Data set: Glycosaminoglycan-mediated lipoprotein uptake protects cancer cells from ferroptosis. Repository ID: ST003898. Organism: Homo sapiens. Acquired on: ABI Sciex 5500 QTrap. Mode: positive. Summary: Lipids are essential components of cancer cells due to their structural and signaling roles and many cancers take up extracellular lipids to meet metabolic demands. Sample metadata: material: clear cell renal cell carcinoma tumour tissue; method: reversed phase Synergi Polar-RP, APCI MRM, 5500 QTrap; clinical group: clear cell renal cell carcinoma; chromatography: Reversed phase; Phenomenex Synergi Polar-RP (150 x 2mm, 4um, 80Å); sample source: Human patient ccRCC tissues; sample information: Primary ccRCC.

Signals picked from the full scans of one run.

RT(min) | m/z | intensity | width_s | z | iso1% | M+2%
6.70 | 367.000 | 1.2e2 | 3 | - | - | -
6.76 | 367.000 | 8.0e1 | 3 | - | - | -
8.85 | 367.000 | 1.2e2 | 3 | - | - | -
9.25 | 367.000 | 2.0e2 | 4 | - | - | -
9.34 | 367.000 | 1.2e2 | 3 | - | - | -
10.14 | 91.000 | 1.2e2 | 3 | - | - | -
